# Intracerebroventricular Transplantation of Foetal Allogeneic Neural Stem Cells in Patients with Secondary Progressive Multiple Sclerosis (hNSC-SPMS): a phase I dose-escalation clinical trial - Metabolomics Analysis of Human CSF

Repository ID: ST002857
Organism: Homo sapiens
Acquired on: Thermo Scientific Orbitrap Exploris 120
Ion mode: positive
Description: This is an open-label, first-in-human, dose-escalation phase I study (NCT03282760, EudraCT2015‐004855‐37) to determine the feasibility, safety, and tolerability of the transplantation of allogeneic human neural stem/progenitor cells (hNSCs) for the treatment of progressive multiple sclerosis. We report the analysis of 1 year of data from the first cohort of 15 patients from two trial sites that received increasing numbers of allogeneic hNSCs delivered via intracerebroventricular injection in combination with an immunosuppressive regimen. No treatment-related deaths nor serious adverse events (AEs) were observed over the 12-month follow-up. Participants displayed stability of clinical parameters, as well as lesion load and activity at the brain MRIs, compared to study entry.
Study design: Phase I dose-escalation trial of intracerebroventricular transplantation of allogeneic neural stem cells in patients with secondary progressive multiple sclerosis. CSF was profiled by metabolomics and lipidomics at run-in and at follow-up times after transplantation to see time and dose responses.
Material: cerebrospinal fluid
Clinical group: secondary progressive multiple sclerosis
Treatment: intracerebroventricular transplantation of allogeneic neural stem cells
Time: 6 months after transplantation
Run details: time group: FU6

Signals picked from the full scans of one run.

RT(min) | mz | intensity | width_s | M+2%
0.70 | 170.0326 | 2.1e5 | 1 | -
0.70 | 156.0421 | 2.1e5 | 1 | -
0.70 | 255.0971 | 1.9e5 | 1 | -
0.70 | 105.0548 | 1.7e5 | 1 | -
0.70 | 116.0707 | 5.3e5 | 2 | -
0.70 | 131.1180 | 2.8e5 | 1 | -
0.70 | 292.1026 | 1.4e5 | 2 | -
0.70 | 277.0895 | 1.2e5 | 2 | -
0.70 | 129.0541 | 1.0e5 | 2 | -
0.71 | 187.0577 | 5.2e5 | 1 | -
0.71 | 417.0615 | 5.2e5 | 1 | -
0.71 | 198.0873 | 4.3e5 | 1 | -
0.71 | 405.0492 | 3.6e5 | 1 | -
0.71 | 129.0183 | 3.5e5 | 1 | -
0.71 | 257.0744 | 3.1e5 | 1 | -
0.71 | 138.0550 | 2.2e5 | 2 | -
0.71 | 143.0816 | 2.1e5 | 1 | -
0.71 | 395.0173 | 1.9e5 | 1 | -
0.71 | 235.0788 | 1.6e5 | 2 | -
0.71 | 246.1084 | 1.6e5 | 1 | -
0.71 | 251.0137 | 1.4e5 | 2 | -
0.71 | 171.1491 | 8.5e5 | 1 | -
0.71 | 245.0768 | 8.5e5 | 1 | -
0.71 | 247.1288 | 7.9e5 | 1 | -
0.71 | 211.0689 | 7.8e5 | 1 | -
0.71 | 137.0458 | 7.6e5 | 1 | -
0.71 | 276.1441 | 7.2e5 | 1 | -
0.71 | 314.0846 | 6.9e5 | 1 | -
0.71 | 282.1196 | 6.8e5 | 1 | -
0.71 | 173.0420 | 6.4e5 | 1 | -
0.71 | 157.0971 | 6.0e5 | 1 | -
0.71 | 233.1132 | 6.0e5 | 1 | -
0.71 | 274.0921 | 5.9e5 | 1 | -
0.71 | 283.1400 | 5.8e5 | 1 | -
0.71 | 171.1128 | 5.5e5 | 1 | -
0.71 | 244.0791 | 5.4e5 | 2 | -
0.71 | 148.0604 | 5.4e5 | 1 | -
0.71 | 232.1543 | 5.4e5 | 1 | -
0.71 | 153.0407 | 4.7e5 | 1 | -
0.71 | 291.0699 | 4.4e5 | 1 | -
0.71 | 158.1175 | 4.1e5 | 1 | -
0.71 | 212.9995 | 3.4e5 | 1 | -
0.71 | 153.0658 | 2.9e5 | 1 | -
0.71 | 189.0733 | 2.7e5 | 1 | -
0.71 | 186.1124 | 2.3e5 | 1 | -
0.71 | 176.1280 | 2.2e5 | 1 | -
0.71 | 231.0839 | 2.2e5 | 2 | -
0.71 | 152.0473 | 2.0e5 | 1 | -
0.71 | 218.9875 | 1.8e5 | 1 | -
0.71 | 113.0347 | 1.7e5 | 1 | -
0.71 | 115.0504 | 1.7e5 | 1 | -
0.71 | 159.1128 | 1.6e5 | 1 | -
0.71 | 133.0496 | 1.6e5 | 1 | -
0.71 | 226.0450 | 1.5e5 | 1 | -
0.71 | 174.1125 | 1.5e5 | 1 | -
0.71 | 172.1331 | 1.5e5 | 1 | -
0.71 | 150.9978 | 1.4e5 | 1 | -
0.71 | 212.0431 | 1.3e5 | 2 | -
0.71 | 184.0578 | 1.3e5 | 1 | -
0.71 | 186.0761 | 1.2e5 | 2 | -
0.71 | 190.0710 | 1.2e5 | 2 | -
0.71 | 124.0394 | 1.0e5 | 4 | -
0.71 | 189.0384 | 9.0e4 | 2 | -
0.71 | 125.0711 | 8.8e4 | 1 | -
0.71 | 133.0608 | 8.7e4 | 3 | -
0.71 | 190.9926 | 8.4e4 | 1 | -
0.71 | 152.0706 | 6.8e4 | 3 | -
0.71 | 316.9387 | 6.5e5 | 1 | -
0.71 | 148.0427 | 6.4e5 | 1 | -
0.71 | 242.9819 | 3.7e5 | 1 | -
0.71 | 151.0965 | 2.9e5 | 1 | -
0.71 | 148.9821 | 2.9e5 | 1 | -
0.71 | 102.0552 | 2.6e5 | 5 | -
0.71 | 278.9618 | 2.4e5 | 2 | -
0.71 | 242.9854 | 2.1e5 | 2 | -
0.71 | 111.0555 | 2.1e5 | 2 | -
0.71 | 318.9358 | 2.1e5 | 1 | -
0.71 | 299.2581 | 1.9e5 | 68 | -
0.71 | 274.9540 | 1.8e5 | 1 | -
0.71 | 269.2111 | 1.8e5 | 68 | -
0.71 | 256.2635 | 1.7e5 | 67 | -
0.71 | 185.0323 | 1.7e5 | 2 | -
0.71 | 94.0653 | 1.7e5 | 2 | -
0.71 | 106.0501 | 1.7e5 | 1 | -
0.71 | 90.5259 | 1.7e5 | 1 | -
0.71 | 336.9205 | 1.6e5 | 2 | -
0.71 | 102.1279 | 1.6e5 | 2 | -
0.71 | 128.0707 | 1.6e5 | 5 | -
0.71 | 263.0163 | 1.6e5 | 3 | -
0.71 | 277.0320 | 1.6e5 | 1 | -
0.71 | 405.2385 | 1.5e5 | 68 | -
0.71 | 289.0407 | 1.4e5 | 1 | -
0.71 | 79.0212 | 1.2e5 | 2 | -
0.71 | 126.0551 | 1.1e5 | 4 | -
0.71 | 225.0604 | 1.1e5 | 7 | -
0.71 | 176.0658 | 1.0e5 | 1 | -
0.71 | 273.0483 | 8.5e4 | 2 | -
0.71 | 158.1539 | 7.8e4 | 2 | -
0.71 | 158.0812 | 7.4e4 | 4 | -
0.71 | 170.0811 | 7.3e4 | 2 | -
0.71 | 175.0899 | 6.8e4 | 15 | -
0.71 | 110.0602 | 6.4e4 | 3 | -
0.72 | 250.0379 | 7.5e5 | 1 | -
0.72 | 135.0029 | 6.0e5 | 1 | -
0.72 | 445.1202 | 5.7e5 | 68 | -
0.72 | 132.9873 | 4.2e5 | 1 | -
0.72 | 272.0198 | 1.9e5 | 1 | -
0.72 | 593.1580 | 1.8e5 | 67 | -
0.72 | 168.0636 | 1.5e5 | 1 | -
0.72 | 667.1770 | 1.0e5 | 66 | -
0.72 | 233.9821 | 9.0e4 | 1 | -
0.72 | 174.1277 | 7.5e4 | 66 | -
0.72 | 561.1282 | 6.6e4 | 2 | -
0.72 | 82.9450 | 6.2e5 | 3 | -
0.72 | 219.0265 | 5.0e5 | 2 | -
0.72 | 320.9669 | 4.7e5 | 2 | -
0.72 | 383.1160 | 4.4e5 | 2 | -
0.72 | 477.1464 | 3.2e5 | 10 | -
0.72 | 297.2424 | 1.7e5 | 67 | -
0.72 | 210.0501 | 1.6e5 | 1 | -
0.72 | 208.8909 | 1.5e5 | 2 | -
0.72 | 380.9226 | 1.2e5 | 2 | -
0.72 | 285.2424 | 1.1e5 | 11 | -
0.72 | 233.0786 | 8.6e4 | 2 | -
0.72 | 176.0294 | 7.3e4 | 1 | -
0.72 | 155.0703 | 6.8e4 | 1 | -
0.72 | 328.9986 | 6.4e4 | 1 | -
0.72 | 250.9959 | 6.2e4 | 2 | -
0.72 | 156.0421 | 6.2e4 | 2 | -
0.73 | 318.9698 | 5.8e5 | 2 | -
0.73 | 361.2222 | 2.6e5 | 68 | -
0.73 | 258.8178 | 2.2e5 | 3 | -
0.73 | 494.8429 | 2.1e5 | 2 | -
0.73 | 492.8458 | 1.5e5 | 2 | -
0.73 | 372.7379 | 1.5e5 | 4 | -
0.73 | 496.8400 | 1.3e5 | 2 | -
0.73 | 188.0705 | 1.2e5 | 3 | -
0.73 | 238.9669 | 1.2e5 | 2 | -
0.73 | 374.7350 | 1.0e5 | 5 | -
0.73 | 200.8592 | 1.0e5 | 3 | -
0.73 | 265.9980 | 7.3e4 | 2 | -
0.73 | 370.7409 | 7.2e4 | 4 | -
0.73 | 306.9579 | 7.1e4 | 1 | -
0.73 | 296.9255 | 6.0e4 | 2 | -
0.73 | 322.9640 | 5.7e4 | 2 | -
0.73 | 98.9190 | 5.0e4 | 2 | -
0.73 | 519.1391 | 2.9e5 | 68 | -
0.73 | 314.7794 | 1.5e5 | 5 | -
0.73 | 312.7823 | 9.1e4 | 5 | -
0.73 | 441.1885 | 8.0e4 | 2 | -
0.73 | 430.6967 | 6.6e4 | 5 | -
0.73 | 582.2076 | 6.4e4 | 5 | -
0.73 | 220.1178 | 5.9e4 | 2 | -
0.73 | 199.1805 | 5.5e4 | 11 | -
0.73 | 552.8016 | 5.1e4 | 1 | -
0.74 | 239.1489 | 3.8e5 | 3 | -
0.74 | 181.0719 | 3.4e5 | 5 | -
0.74 | 205.0971 | 1.3e5 | 4 | -
0.74 | 478.1463 | 9.2e4 | 10 | -
0.74 | 376.7322 | 5.4e4 | 4 | -
0.74 | 240.1805 | 1.0e5 | 2 | -
0.74 | 170.9698 | 5.1e4 | 4 | -
0.75 | 185.1284 | 1.5e5 | 3 | -
0.75 | 479.1426 | 5.5e4 | 10 | -
0.78 | 148.9821 | 6.1e4 | 5 | -
0.79 | 236.9982 | 7.2e5 | 4 | -
0.79 | 258.9801 | 2.8e5 | 4 | -
0.79 | 316.9387 | 1.2e5 | 4 | -
0.79 | 174.9567 | 1.1e5 | 9 | -
0.79 | 131.9299 | 7.3e4 | 11 | -
0.80 | 172.9563 | 4.0e5 | 9 | -
0.80 | 149.9404 | 6.1e4 | 10 | -
0.80 | 175.9545 | 5.6e4 | 8 | -
0.80 | 174.9534 | 1.2e5 | 9 | -
0.80 | 203.9747 | 5.1e4 | 8 | -
0.81 | 94.0452 | 2.1e5 | 5 | -
0.81 | 99.0138 | 9.4e4 | 2 | -
0.82 | 82.5372 | 7.2e5 | 7 | -
0.82 | 127.9794 | 6.2e4 | 5 | -
0.82 | 110.5219 | 5.4e4 | 6 | -
0.82 | 134.0393 | 5.0e4 | 5 | -
0.83 | 73.5318 | 1.3e5 | 5 | -
0.83 | 83.5359 | 9.9e4 | 6 | -
0.83 | 90.0084 | 6.2e4 | 4 | -
0.84 | 105.5201 | 6.6e4 | 5 | -
0.84 | 158.9977 | 6.2e4 | 5 | -
0.84 | 177.0083 | 5.9e4 | 5 | -
0.84 | 214.0035 | 9.3e4 | 6 | -
0.84 | 83.0376 | 7.4e4 | 8 | -
0.84 | 143.0396 | 5.1e4 | 6 | -
0.84 | 182.0291 | 5.0e4 | 5 | -
0.84 | 102.5529 | 4.9e4 | 5 | -
0.86 | 177.0393 | 1.6e5 | 4 | -
0.86 | 186.9927 | 9.6e4 | 6 | -
0.86 | 186.0086 | 6.3e4 | 5 | -
0.86 | 190.9875 | 2.1e5 | 5 | -
0.86 | 126.9717 | 1.6e5 | 5 | -
0.86 | 149.9560 | 7.3e4 | 4 | -
0.86 | 173.9774 | 5.1e4 | 5 | -
0.87 | 170.9817 | 1.1e5 | 5 | -
0.88 | 162.9926 | 5.9e4 | 5 | -
0.88 | 303.8837 | 6.4e4 | 3 | -
0.88 | 374.0974 | 5.7e4 | 42 | -
0.89 | 169.9773 | 8.5e4 | 15 | -
0.89 | 204.1230 | 3.8e5 | 1 | -
0.89 | 173.0420 | 8.4e5 | 1 | -
0.89 | 184.9855 | 2.1e5 | 59 | -
0.89 | 159.9691 | 1.9e5 | 56 | -
0.89 | 137.9876 | 1.3e5 | 5 | -
0.89 | 185.9833 | 1.2e5 | 52 | -
0.89 | 186.9809 | 8.9e4 | 59 | -
0.89 | 211.0689 | 8.4e4 | 1 | -
0.90 | 140.9872 | 2.0e5 | 4 | -
0.90 | 230.9825 | 1.8e5 | 4 | -
0.90 | 135.0030 | 8.3e4 | 5 | -
0.90 | 245.0268 | 7.0e4 | 1 | -
0.90 | 372.1003 | 4.1e5 | 67 | -
0.90 | 275.0087 | 8.1e4 | 2 | -
0.90 | 206.0482 | 5.6e4 | 2 | -
0.90 | 217.0032 | 5.1e4 | 6 | -
0.91 | 230.9902 | 8.4e5 | 1 | -
0.91 | 175.0237 | 8.1e5 | 1 | -
0.91 | 147.0289 | 7.8e5 | 1 | -
0.91 | 440.9810 | 7.3e5 | 1 | -
0.91 | 262.1285 | 6.5e5 | 1 | -
0.91 | 247.1288 | 6.0e5 | 1 | -
0.91 | 212.0078 | 5.9e5 | 1 | -
0.91 | 148.0427 | 5.7e5 | 1 | -
0.91 | 193.0343 | 5.5e5 | 1 | -
0.91 | 159.0277 | 4.7e5 | 1 | -
0.91 | 409.0195 | 4.4e5 | 1 | -
0.91 | 233.9821 | 4.3e5 | 2 | -
0.91 | 133.0319 | 4.0e5 | 1 | -
0.91 | 229.1547 | 4.0e5 | 1 | -
0.91 | 393.9829 | 3.4e5 | 1 | -
0.91 | 290.9785 | 2.9e5 | 1 | -
0.91 | 145.5128 | 2.6e5 | 1 | -
0.91 | 442.9763 | 2.6e5 | 1 | -
0.91 | 204.0190 | 2.5e5 | 1 | -
0.91 | 139.0027 | 2.5e5 | 1 | -
0.91 | 435.9775 | 1.9e5 | 1 | -
0.91 | 166.0723 | 1.9e5 | 1 | -
0.91 | 157.0208 | 1.2e5 | 1 | -
0.91 | 415.9650 | 1.2e5 | 1 | -
0.91 | 476.3219 | 1.1e5 | 2 | -
0.91 | 295.9742 | 1.0e5 | 1 | -
0.91 | 285.9848 | 9.5e4 | 1 | -
0.91 | 291.9512 | 8.9e4 | 2 | -
0.91 | 224.1281 | 8.8e4 | 5 | -
0.91 | 338.9857 | 8.6e4 | 1 | -
0.91 | 284.1341 | 8.6e4 | 2 | -
0.91 | 261.0091 | 8.6e4 | 1 | -
0.91 | 459.9549 | 7.9e4 | 1 | -
0.91 | 251.9927 | 7.2e4 | 2 | -
0.91 | 137.5241 | 6.9e4 | 1 | -
0.91 | 256.1027 | 6.2e4 | 2 | -
0.91 | 149.0320 | 6.0e4 | 1 | -
0.91 | 334.9658 | 5.9e4 | 2 | -
0.91 | 495.9313 | 5.9e4 | 1 | -
0.91 | 460.9628 | 5.8e4 | 1 | -
0.91 | 157.0132 | 4.3e5 | 1 | -
0.91 | 429.0252 | 3.3e5 | 1 | -
0.91 | 113.0347 | 3.3e5 | 2 | -
0.91 | 241.1547 | 2.8e5 | 1 | -
0.91 | 152.0473 | 2.3e5 | 9 | -
0.91 | 313.0643 | 2.1e5 | 1 | -
0.91 | 255.2319 | 2.0e5 | 68 | -
0.91 | 291.9761 | 2.0e5 | 1 | -
0.91 | 245.0769 | 1.6e5 | 1 | -
0.91 | 307.0240 | 1.6e5 | 1 | -
0.91 | 291.9876 | 1.6e5 | 1 | -
0.91 | 205.0287 | 1.4e5 | 1 | -
0.91 | 154.5181 | 1.3e5 | 2 | -
0.91 | 201.9558 | 1.1e5 | 2 | -
0.91 | 330.1629 | 1.1e5 | 67 | -
0.91 | 328.9834 | 1.0e5 | 1 | -
0.91 | 240.9871 | 9.9e4 | 2 | -
0.91 | 423.0083 | 9.1e4 | 1 | -
0.91 | 256.0302 | 8.3e4 | 2 | -
0.91 | 262.9978 | 8.2e4 | 2 | -
0.91 | 537.1498 | 7.4e4 | 66 | -
0.91 | 125.0711 | 7.4e4 | 1 | -
0.91 | 305.9674 | 6.9e4 | 1 | -
0.91 | 257.1132 | 6.8e4 | 1 | -
0.91 | 174.0341 | 6.7e4 | 3 | -
0.91 | 87.0442 | 6.6e4 | 20 | -
0.91 | 252.9720 | 6.0e4 | 2 | -
0.91 | 333.9821 | 5.7e4 | 1 | -
0.91 | 272.0078 | 5.5e4 | 1 | -
0.91 | 556.1726 | 5.4e4 | 55 | -
0.91 | 176.0274 | 5.3e4 | 1 | -
0.91 | 643.0353 | 5.2e4 | 1 | -
0.91 | 107.0399 | 5.1e4 | 2 | -
0.91 | 276.9867 | 4.9e4 | 1 | -
0.92 | 145.0496 | 9.1e5 | 60 | -
0.92 | 313.2738 | 7.5e5 | 66 | -
0.92 | 171.1492 | 6.5e5 | 2 | -
0.92 | 84.0445 | 5.6e5 | 5 | -
0.92 | 250.0380 | 5.5e5 | 2 | -
0.92 | 74.0600 | 4.9e5 | 1 | -
0.92 | 359.3157 | 3.0e5 | 61 | -
0.92 | 219.9664 | 2.7e5 | 2 | -
0.92 | 103.0392 | 1.7e5 | 53 | -
0.92 | 117.0548 | 1.2e5 | 53 | -
0.92 | 115.0391 | 1.1e5 | 57 | -
0.92 | 96.0446 | 1.1e5 | 1 | -
0.92 | 303.2530 | 1.1e5 | 57 | -
0.92 | 391.0912 | 1.1e5 | 57 | -
0.92 | 275.1237 | 1.0e5 | 1 | -
0.92 | 90.0551 | 8.3e4 | 11 | -
0.92 | 133.0496 | 8.2e4 | 8 | -
0.92 | 99.0443 | 7.6e4 | 55 | -
0.92 | 595.1375 | 7.1e4 | 56 | -
0.92 | 451.0075 | 6.8e4 | 2 | -
0.92 | 224.0670 | 5.9e4 | 58 | -
0.92 | 85.0286 | 5.3e4 | 3 | -
0.92 | 119.0857 | 4.6e5 | 60 | -
0.92 | 121.0649 | 3.8e5 | 58 | -
0.92 | 136.0757 | 3.4e5 | 2 | -
0.92 | 162.0761 | 2.2e5 | 2 | -
0.92 | 147.0441 | 1.8e5 | 1 | -
0.92 | 231.0839 | 1.7e5 | 1 | -
0.92 | 184.0580 | 1.4e5 | 1 | -
0.92 | 123.0442 | 1.3e5 | 1 | -
0.92 | 116.0708 | 1.2e5 | 5 | -
0.92 | 268.1041 | 1.2e5 | 1 | -
0.92 | 341.2687 | 8.0e4 | 58 | -
0.92 | 86.0601 | 6.5e4 | 5 | -
0.92 | 120.0657 | 6.4e4 | 2 | -
0.92 | 373.1046 | 5.3e4 | 17 | -
0.93 | 261.0581 | 5.3e5 | 4 | -
0.93 | 114.0551 | 1.5e5 | 5 | -
0.93 | 99.0138 | 1.5e5 | 7 | -
0.93 | 171.1128 | 1.4e5 | 1 | -
0.93 | 132.0657 | 1.2e5 | 3 | -
0.93 | 353.2663 | 8.9e4 | 14 | -
0.93 | 237.2213 | 6.9e4 | 62 | -
0.93 | 154.0475 | 1.1e5 | 2 | -
0.93 | 229.0319 | 1.1e5 | 4 | -
0.93 | 140.0685 | 7.1e4 | 3 | -
0.93 | 595.1559 | 5.2e4 | 65 | -
0.94 | 205.0641 | 6.1e5 | 2 | -
0.94 | 181.0529 | 4.4e5 | 3 | -
0.94 | 90.0084 | 6.5e4 | 1 | -
0.94 | 485.8121 | 6.3e4 | 52 | -
0.94 | 448.2907 | 1.5e5 | 26 | -
0.94 | 173.9775 | 5.3e4 | 9 | -
0.94 | 305.0979 | 9.7e4 | 5 | -
0.94 | 191.0549 | 7.3e4 | 5 | -
0.94 | 213.0370 | 5.7e4 | 4 | -
0.94 | 327.0798 | 5.4e4 | 4 | -
0.95 | 99.0138 | 1.5e5 | 1 | -
0.95 | 126.9717 | 1.4e5 | 8 | -
0.95 | 190.9875 | 1.9e5 | 8 | -
0.95 | 90.0085 | 7.7e4 | 3 | -
0.96 | 389.1119 | 1.3e5 | 67 | -
0.96 | 142.9665 | 1.1e5 | 6 | -
0.96 | 298.0816 | 7.6e4 | 58 | -
0.96 | 162.9926 | 4.9e4 | 6 | -
0.96 | 170.9816 | 1.2e5 | 8 | -
0.97 | 369.3516 | 7.0e4 | 66 | -
0.97 | 360.3190 | 7.8e4 | 57 | -
0.98 | 99.0138 | 1.8e5 | 4 | -
0.98 | 159.1128 | 7.5e4 | 8 | -
0.98 | 297.0825 | 3.5e5 | 67 | -
0.99 | 223.0636 | 7.1e5 | 67 | -
0.99 | 100.0141 | 1.3e5 | 56 | -
0.99 | 120.0809 | 3.0e5 | 4 | -
1.00 | 373.0981 | 3.1e5 | 67 | -
1.00 | 71.0290 | 6.3e4 | 15 | -
1.01 | 133.1053 | 8.1e5 | 8 | -
1.01 | 299.0617 | 9.6e4 | 55 | -
1.01 | 101.0118 | 5.6e4 | 29 | -
1.02 | 329.1596 | 5.8e5 | 68 | -
1.03 | 90.0084 | 7.4e4 | 3 | -
1.03 | 341.3051 | 1.0e5 | 60 | -
1.06 | 261.1309 | 5.8e4 | 17 | -
1.06 | 203.9716 | 5.3e4 | 6 | -
1.06 | 221.9821 | 4.9e4 | 4 | -
1.06 | 99.0124 | 5.9e4 | 6 | -
1.06 | 110.5218 | 5.2e4 | 3 | -
1.07 | 446.1197 | 1.9e5 | 68 | -
1.07 | 168.0631 | 8.5e4 | 5 | -
1.07 | 244.9981 | 7.6e4 | 10 | -
1.07 | 90.0085 | 1.0e5 | 2 | -
1.07 | 257.1132 | 5.5e4 | 6 | -
1.07 | 151.0965 | 2.2e5 | 6 | -
1.07 | 355.0699 | 1.2e5 | 67 | -
1.08 | 129.0660 | 7.1e4 | 11 | -
1.08 | 174.9567 | 5.6e4 | 24 | -
1.08 | 271.0925 | 5.6e4 | 5 | -
1.08 | 218.1387 | 6.0e4 | 5 | -
1.10 | 153.0659 | 1.8e5 | 6 | -
1.10 | 447.1166 | 1.2e5 | 68 | -
1.10 | 404.2361 | 9.1e5 | 68 | -
1.10 | 463.1309 | 9.0e5 | 62 | -
1.10 | 343.2116 | 2.8e5 | 68 | -
1.10 | 99.0138 | 1.8e5 | 2 | -
1.10 | 91.5048 | 1.5e5 | 56 | -
1.10 | 480.1573 | 7.3e4 | 56 | -
